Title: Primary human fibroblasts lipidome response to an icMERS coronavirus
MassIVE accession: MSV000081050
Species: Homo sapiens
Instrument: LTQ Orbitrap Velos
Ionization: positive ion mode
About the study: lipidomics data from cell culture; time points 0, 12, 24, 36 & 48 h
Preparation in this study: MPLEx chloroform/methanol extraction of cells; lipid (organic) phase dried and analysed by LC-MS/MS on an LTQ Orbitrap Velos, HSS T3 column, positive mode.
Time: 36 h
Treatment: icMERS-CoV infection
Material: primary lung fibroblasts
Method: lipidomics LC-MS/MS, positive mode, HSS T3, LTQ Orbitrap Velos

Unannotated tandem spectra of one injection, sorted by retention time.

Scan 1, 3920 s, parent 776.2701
{"peakList": {"183.980": 412, "185.002": 54, "206.995": 37, "209.042": 55, "221.039": 180, "222.039": 112, "223.040": 167, "224.035": 42, "224.990": 45, "227.007": 41, "241.089": 34, "281.034": 35, "283.020": 41, "295.078": 135, "296.068": 137, "297.077": 167, "298.098": 62, "299.036": 45, "369.116": 112, "370.168": 125, "371.117": 256, "372.119": 135, "373.119": 92, "392.329": 53, "446.191": 35, "591.613": 40, "634.741": 38, "635.750": 37, "652.689": 999, "758.020": 53, "759.128": 233}}

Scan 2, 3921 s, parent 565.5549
{"peakList": {"113.020": 152, "123.071": 45, "127.077": 180, "137.032": 63, "141.119": 176, "151.083": 66, "155.142": 228, "165.150": 44, "169.055": 311, "179.230": 44, "183.101": 328, "193.201": 43, "197.125": 212, "211.140": 122, "235.273": 33, "239.149": 230, "253.230": 432, "257.316": 113, "281.269": 86, "291.270": 557, "297.245": 522, "309.273": 999, "310.334": 31, "327.356": 66, "506.689": 65, "507.588": 44, "514.885": 34, "515.715": 30, "523.654": 57, "536.672": 301, "537.662": 383, "546.690": 91, "547.575": 489, "548.628": 126}}

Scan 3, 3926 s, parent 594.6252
{"peakList": {"95.085": 56, "97.101": 35, "109.101": 46, "123.117": 32, "239.237": 370, "254.284": 420, "267.268": 582, "272.295": 102, "282.316": 43, "295.300": 534, "300.326": 78, "310.310": 90, "310.347": 31, "323.331": 294, "328.359": 56, "356.390": 43, "536.576": 871, "576.607": 999}}

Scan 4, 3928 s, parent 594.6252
{"peakList": {"239.268": 93, "254.299": 69, "267.303": 171, "272.276": 49, "295.300": 173, "310.287": 80, "323.384": 141, "328.346": 51, "536.627": 930, "559.690": 55, "565.748": 46, "576.637": 999, "577.671": 418}}

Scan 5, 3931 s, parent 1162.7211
{"peakList": {"500.337": 456, "515.278": 287, "526.448": 285, "535.545": 425, "551.561": 570, "552.580": 757, "554.496": 404, "566.595": 445, "578.500": 291, "632.698": 491, "644.736": 284, "699.018": 421, "731.986": 626, "770.588": 289, "779.036": 551, "811.782": 360, "813.855": 401, "827.672": 329, "836.026": 848, "837.931": 298, "844.864": 402, "880.736": 999, "889.998": 455, "893.402": 412, "894.748": 438, "911.844": 339, "939.630": 436, "1000.967": 434, "1028.848": 468, "1102.944": 503, "1104.075": 494, "1115.170": 321, "1127.580": 663, "1135.725": 319, "1144.271": 660, "1145.258": 958}}

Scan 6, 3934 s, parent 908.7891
{"peakList": {"467.515": 63, "493.555": 68, "504.557": 40, "509.470": 104, "575.715": 263, "593.636": 999, "599.503": 48, "609.486": 36, "611.525": 190, "617.598": 501, "635.643": 841, "823.829": 39, "848.654": 47, "849.708": 180, "850.678": 33, "855.935": 199, "873.934": 277, "890.848": 81, "891.914": 729}}

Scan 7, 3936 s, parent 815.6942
{"peakList": {"184.005": 999, "185.013": 137, "185.992": 49, "797.817": 179}}

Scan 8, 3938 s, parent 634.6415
{"peakList": {"252.269": 119, "253.273": 133, "254.276": 34, "264.269": 839, "265.272": 999, "266.275": 286, "282.280": 221, "283.283": 269, "284.286": 69, "369.393": 46, "616.632": 42}}

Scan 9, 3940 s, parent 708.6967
{"peakList": {"184.065": 55, "409.479": 128, "411.475": 56, "603.587": 85, "621.826": 33, "632.710": 735, "650.695": 999, "651.731": 56, "652.607": 121, "663.564": 387, "673.753": 33, "690.748": 118, "691.785": 122}}

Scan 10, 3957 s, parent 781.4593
{"peakList": {"165.208": 34, "195.223": 51, "209.258": 39, "293.288": 79, "340.067": 975, "406.699": 301, "408.228": 38, "762.667": 101, "763.845": 408, "764.572": 999}}

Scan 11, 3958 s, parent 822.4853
{"peakList": {"184.010": 999, "264.284": 41, "462.481": 47, "526.415": 32, "639.668": 59, "642.810": 85, "681.689": 56, "762.767": 245, "763.733": 472}}

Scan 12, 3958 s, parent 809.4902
{"peakList": {"146.982": 209, "184.074": 844, "185.077": 46, "603.534": 39, "625.514": 70, "626.584": 999, "750.579": 428}}

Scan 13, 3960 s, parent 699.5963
{"peakList": {"269.265": 45, "357.315": 490, "375.312": 139, "429.337": 999, "680.771": 49, "681.681": 443}}

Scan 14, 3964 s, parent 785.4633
{"peakList": {"184.051": 652, "185.032": 35, "341.321": 43, "342.123": 52, "389.478": 88, "392.360": 61, "408.503": 225, "446.423": 33, "601.685": 146, "602.646": 154, "644.806": 44, "661.768": 61, "724.636": 44, "725.688": 999, "726.661": 440, "727.812": 47, "750.057": 34, "766.875": 136, "767.831": 273, "768.624": 129}}

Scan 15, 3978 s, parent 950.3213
{"peakList": {"149.045": 160, "167.055": 35, "177.076": 36, "184.074": 123, "207.032": 159, "209.012": 62, "221.084": 346, "223.064": 661, "225.043": 727, "227.023": 33, "239.095": 140, "251.095": 999, "281.051": 203, "295.104": 33, "299.062": 170, "325.113": 31, "355.070": 92, "359.030": 34}}

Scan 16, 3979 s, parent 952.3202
{"peakList": {"149.045": 186, "167.056": 41, "177.076": 41, "184.073": 291, "207.032": 120, "209.012": 69, "221.085": 353, "222.085": 79, "223.064": 622, "224.064": 135, "225.043": 703, "226.043": 174, "227.039": 124, "239.095": 143, "251.095": 999, "252.096": 257, "253.091": 184, "281.051": 168, "282.051": 47, "283.048": 49, "295.104": 32, "299.061": 167, "300.062": 55, "301.058": 34, "355.071": 67}}

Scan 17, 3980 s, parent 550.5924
{"peakList": {"95.085": 9, "97.101": 11, "109.101": 6, "111.117": 5, "242.248": 92, "256.264": 8, "270.279": 81, "271.283": 6, "284.295": 60, "294.316": 13, "296.332": 8, "298.276": 7, "298.311": 89, "298.347": 6, "299.314": 7, "300.326": 25, "312.327": 10, "326.342": 98, "327.345": 10, "340.358": 14, "532.585": 12, "550.585": 999}}

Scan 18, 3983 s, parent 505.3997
{"peakList": {"123.126": 402, "141.145": 270, "153.189": 439, "165.201": 261, "169.214": 308, "179.226": 571, "180.188": 287, "197.163": 279, "235.163": 980, "236.214": 857, "239.241": 255, "250.264": 716, "251.274": 519, "281.156": 633, "283.321": 480, "417.465": 468, "422.669": 303, "442.523": 242, "445.407": 565, "446.457": 845, "447.397": 443, "469.744": 920, "474.447": 350, "477.464": 320, "486.954": 999, "488.782": 597, "496.976": 689}}

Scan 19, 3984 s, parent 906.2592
{"peakList": {"147.066": 63, "149.045": 480, "167.055": 81, "184.073": 46, "207.032": 78, "221.084": 681, "225.043": 446, "239.095": 287, "266.999": 95, "281.051": 505, "285.010": 308, "295.103": 55, "299.062": 453, "324.986": 31, "326.967": 48, "341.018": 733, "344.977": 87, "355.070": 999, "359.029": 741, "400.985": 190, "415.037": 203, "418.995": 69, "429.089": 326, "475.003": 52, "489.053": 34}}

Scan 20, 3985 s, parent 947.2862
{"peakList": {"329.287": 143, "493.476": 159, "504.465": 148, "520.579": 150, "579.673": 267, "580.905": 122, "617.658": 124, "647.615": 161, "695.580": 149, "725.693": 116, "763.778": 304, "783.782": 267, "808.755": 195, "809.766": 247, "812.726": 174, "815.713": 294, "816.882": 231, "823.898": 148, "835.849": 342, "861.859": 416, "862.800": 645, "863.931": 151, "865.033": 308, "865.875": 148, "884.259": 115, "886.561": 589, "887.681": 886, "888.797": 999, "889.862": 228, "903.178": 151, "903.949": 474, "911.825": 202, "912.657": 111, "928.922": 718, "929.830": 855, "935.611": 227}}

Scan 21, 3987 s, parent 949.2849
{"peakList": {"493.417": 62, "520.468": 120, "521.582": 56, "557.680": 57, "579.694": 95, "637.591": 49, "643.705": 59, "649.534": 72, "651.590": 50, "683.855": 63, "763.969": 48, "765.734": 71, "766.785": 47, "782.828": 61, "785.597": 52, "808.047": 48, "809.713": 78, "816.835": 128, "825.722": 119, "837.846": 58, "855.918": 46, "864.045": 67, "864.876": 260, "868.374": 54, "875.740": 58, "879.063": 45, "886.141": 68, "888.135": 56, "889.702": 999, "890.797": 215, "891.827": 83, "913.012": 48, "930.920": 168, "932.011": 389, "932.866": 54, "940.563": 56}}

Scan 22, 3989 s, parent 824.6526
{"peakList": {"183.980": 999, "641.643": 59, "683.674": 39, "764.647": 305, "765.664": 930, "781.625": 49}}

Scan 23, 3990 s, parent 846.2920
{"peakList": {"147.066": 73, "149.045": 476, "167.055": 81, "184.074": 150, "207.032": 128, "209.012": 49, "221.085": 999, "225.043": 707, "239.095": 415, "281.051": 370, "285.010": 37, "295.103": 255, "299.062": 328, "313.114": 31, "355.070": 122, "369.122": 83, "787.561": 43}}

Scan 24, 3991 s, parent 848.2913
{"peakList": {"146.981": 31, "147.066": 58, "149.045": 420, "150.043": 48, "151.042": 54, "167.055": 70, "184.073": 999, "207.032": 85, "221.084": 773, "222.085": 186, "223.081": 167, "225.043": 564, "226.043": 143, "227.039": 118, "239.095": 306, "240.096": 71, "241.092": 65, "281.051": 248, "282.052": 84, "283.048": 82, "295.103": 146, "296.104": 53, "297.101": 58, "299.062": 198, "300.061": 67, "301.059": 71, "355.072": 74, "357.067": 41, "371.119": 32}}

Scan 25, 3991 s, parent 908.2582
{"peakList": {"147.066": 110, "149.045": 857, "167.056": 141, "221.084": 923, "222.086": 219, "223.081": 166, "225.043": 606, "227.039": 129, "239.095": 377, "266.998": 111, "281.051": 540, "282.051": 177, "283.049": 134, "285.010": 432, "286.011": 120, "287.008": 126, "299.062": 514, "300.062": 154, "301.059": 140, "341.018": 751, "342.018": 340, "343.016": 342, "355.070": 999, "356.071": 454, "357.068": 574, "359.029": 765, "360.029": 268, "361.027": 342, "400.985": 169, "402.983": 111, "415.038": 167, "416.038": 114, "417.034": 113, "429.089": 331, "430.091": 162, "431.086": 239}}

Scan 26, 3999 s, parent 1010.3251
{"peakList": {"207.017": 34, "237.054": 999, "238.028": 263, "281.100": 38, "311.150": 140, "312.106": 44, "355.136": 97, "356.116": 41, "371.115": 52, "385.176": 33, "429.117": 59, "430.223": 60, "445.239": 37, "446.222": 42, "459.283": 34, "460.263": 33, "607.195": 36, "608.308": 54, "682.392": 37, "756.356": 40, "993.041": 65, "994.072": 43}}

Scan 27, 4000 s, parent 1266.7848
{"peakList": {"499.718": 108, "534.461": 247, "562.831": 112, "602.482": 218, "611.587": 218, "612.802": 197, "628.600": 146, "645.440": 111, "657.738": 238, "659.946": 209, "661.826": 221, "665.588": 151, "666.447": 139, "680.888": 161, "702.176": 153, "746.809": 250, "756.915": 108, "770.807": 104, "772.512": 104, "795.630": 154, "807.076": 184, "813.606": 129, "982.881": 219, "1040.151": 134, "1062.522": 225, "1075.781": 115, "1095.275": 113, "1099.026": 233, "1152.109": 105, "1182.433": 360, "1204.159": 214, "1208.083": 482, "1235.130": 103, "1249.079": 486, "1250.170": 999, "1251.229": 179}}

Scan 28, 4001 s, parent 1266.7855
{"peakList": {"358.299": 357, "405.339": 601, "483.404": 544, "497.496": 443, "516.619": 331, "539.682": 440, "599.756": 491, "606.943": 338, "613.682": 383, "639.644": 501, "659.803": 454, "685.747": 599, "726.070": 392, "765.595": 456, "814.983": 460, "832.829": 324, "862.094": 732, "877.692": 523, "884.339": 421, "904.674": 354, "913.026": 678, "942.139": 618, "991.257": 449, "999.014": 351, "1008.493": 999, "1067.036": 408, "1105.344": 374, "1111.060": 347, "1140.188": 326, "1153.364": 431, "1165.365": 568, "1206.510": 598, "1230.274": 396, "1248.679": 883, "1249.337": 382, "1258.944": 314}}

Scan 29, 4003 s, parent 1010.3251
{"peakList": {"237.025": 999, "266.903": 40, "281.068": 43, "285.035": 33, "311.147": 152, "355.122": 118, "371.192": 90, "385.174": 80, "408.465": 32, "429.179": 84, "445.175": 56, "459.221": 45, "502.970": 40, "533.182": 49, "603.666": 33, "607.213": 118, "681.284": 75, "950.266": 52, "952.363": 47, "992.138": 90, "993.149": 72}}

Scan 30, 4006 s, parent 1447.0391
{"peakList": {"575.422": 132, "577.713": 117, "584.408": 104, "615.749": 140, "684.039": 141, "751.764": 120, "771.804": 236, "783.701": 142, "789.615": 114, "797.827": 135, "812.898": 117, "819.877": 120, "822.715": 104, "843.342": 129, "844.924": 125, "845.705": 165, "846.848": 205, "849.305": 267, "850.826": 172, "853.585": 623, "855.558": 428, "871.517": 999, "872.597": 194, "873.674": 599, "878.999": 126, "881.705": 211, "900.760": 121, "943.884": 107, "989.960": 139, "1165.047": 155, "1299.480": 121, "1386.752": 170, "1402.199": 241, "1403.573": 229, "1428.262": 105, "1429.563": 188}}
